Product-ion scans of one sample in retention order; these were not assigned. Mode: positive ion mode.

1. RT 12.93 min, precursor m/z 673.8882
60-100%: [265.9618]
25-60%: [336.9283 226.9505 158.9622 200.9486 362.9232]
5-25%: [294.9341 352.8934 197.9727 354.8814]

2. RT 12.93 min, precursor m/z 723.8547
60-100%: [226.9483]
25-60%: [362.9242 469.9294 158.9594 420.8818 401.9447 498.9115 686.4250]
5-25%: [430.9118 134.9995]

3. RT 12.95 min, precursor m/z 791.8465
60-100%: [226.9479]
5-25%: [430.9057 770.8451 702.8782 158.9600 634.8715 432.9166 498.9272 566.8859 629.0712]

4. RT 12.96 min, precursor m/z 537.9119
60-100%: [129.9853 200.9498 158.9641]
25-60%: [265.9637 226.9538]
5-25%: [197.9765 200.9814 241.0154 130.9899 245.9748]

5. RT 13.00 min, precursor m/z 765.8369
60-100%: [226.9518]
25-60%: [420.8883]
5-25%: [556.8712 430.9182 362.9237 472.9131 692.8376 158.9651 310.9171 405.0169]

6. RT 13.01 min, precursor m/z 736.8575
60-100%: [226.9528]
25-60%: [430.9161 362.9267 158.9630 566.8910 294.9361]
5-25%: [702.8664 498.8932 634.8812 227.9490]

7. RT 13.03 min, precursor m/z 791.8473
60-100%: [226.9521]
25-60%: [430.9156 227.9530 294.9396 498.8965]
5-25%: [362.9242 744.8568 770.8832 135.0045 158.9686]

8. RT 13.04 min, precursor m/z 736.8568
60-100%: [226.9504 430.9177]
25-60%: [566.8930 362.9255 158.9628 294.9396 634.8759 498.9055]
5-25%: [702.8642 703.8835]

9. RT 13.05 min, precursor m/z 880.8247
60-100%: [226.9501]
25-60%: [608.8807 430.9201]
5-25%: [158.9649 537.9198 741.8817 676.8633 606.9348 744.8682 540.8867]

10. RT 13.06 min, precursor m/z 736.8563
60-100%: [226.9491]
25-60%: [362.9235 430.9133 566.8923]
5-25%: [634.8813 158.9646 498.8998 702.8583 294.9416 393.2964]

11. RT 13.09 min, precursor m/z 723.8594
60-100%: [226.9506]
25-60%: [404.9152 265.9596 566.8925 158.9642 362.9220]
5-25%: [430.9092 685.4437 540.8934 608.8497]

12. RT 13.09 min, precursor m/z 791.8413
60-100%: [226.9507]
25-60%: [498.8965 430.9090 566.8983]
5-25%: [472.8964 158.9617 265.9543 676.8641 227.9460 448.9045]

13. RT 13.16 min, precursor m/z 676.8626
60-100%: [336.9272 226.9527 404.9155]
25-60%: [472.9024 200.9551 430.9176 362.9267 158.9633 566.8944 498.9066]

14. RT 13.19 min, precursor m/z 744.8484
60-100%: [336.9238 200.9515 226.9517 404.9147]
25-60%: [430.9148 472.8974 158.9622 362.9272 566.8901]
5-25%: [242.9246]

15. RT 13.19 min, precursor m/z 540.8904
60-100%: [200.9510]
25-60%: [226.9510]
5-25%: [158.9638 242.9246 378.9128 202.9629 228.9570 319.1336 129.9853 106.9503]

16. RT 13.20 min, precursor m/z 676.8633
60-100%: [200.9501 226.9498]
25-60%: [336.9263 158.9636]
5-25%: [362.9208 404.9072 430.9116 244.9266 378.8968 514.8920]

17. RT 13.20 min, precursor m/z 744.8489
60-100%: [472.9017 226.9495]
25-60%: [430.9115 362.9262 540.8925 336.9254 404.9140 608.8771 200.9502 158.9602]

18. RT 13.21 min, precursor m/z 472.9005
60-100%: [200.9491 226.9490]
25-60%: [158.9636 220.9317 132.9627 242.9299 471.3394 140.0680 118.9984 174.9476]

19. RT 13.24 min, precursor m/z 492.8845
60-100%: [220.9322]
25-60%: [288.9200]
5-25%: [158.9667 226.9503 289.9281 90.9792 222.9360 310.8729 194.9328 276.9919]

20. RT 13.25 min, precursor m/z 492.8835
60-100%: [220.9347 288.9234]
5-25%: [158.9656 226.9493 350.8963 289.9292 222.9462 200.8687 398.8910 262.9333]

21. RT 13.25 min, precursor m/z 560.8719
60-100%: [288.9219 220.9356]
25-60%: [158.9642]
5-25%: [226.9532 289.9307 356.9037 290.9257 418.8940 350.9003 262.9223]

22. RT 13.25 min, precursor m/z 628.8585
60-100%: [288.9227]
5-25%: [486.8799 226.9501 220.9341 418.8792 490.8867 356.9092 414.8661 288.9676]
0-5%: [426.8914]

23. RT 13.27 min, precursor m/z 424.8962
60-100%: [220.9333]
5-25%: [214.9177 288.9208 250.9325 300.9187 236.9373 232.9340 220.9853 221.9321 90.9793]

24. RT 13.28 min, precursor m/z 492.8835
60-100%: [220.9353]
25-60%: [288.9228]
5-25%: [221.9407 206.9383 264.8661 290.9223 350.9163 238.9574 425.8467 76.0019]

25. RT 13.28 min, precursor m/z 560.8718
60-100%: [288.9236 220.9347]
5-25%: [158.9640 300.9221 274.9426 256.9104 444.8431 294.8596 304.9055 450.8446]

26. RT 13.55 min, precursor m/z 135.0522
60-100%: [121.0882]
5-25%: [120.0782 106.0703 115.0573 118.0653]

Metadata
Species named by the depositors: Scleractinia
Acquired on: maXis
Preparation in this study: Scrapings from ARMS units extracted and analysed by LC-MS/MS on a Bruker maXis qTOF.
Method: maXis qTOF LC-MS
Material: ARMS unit scrapings
Setting: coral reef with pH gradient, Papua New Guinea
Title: Papua New Guinea pH gradient ARMS
Keywords: marine, coral, ARMS
MassIVE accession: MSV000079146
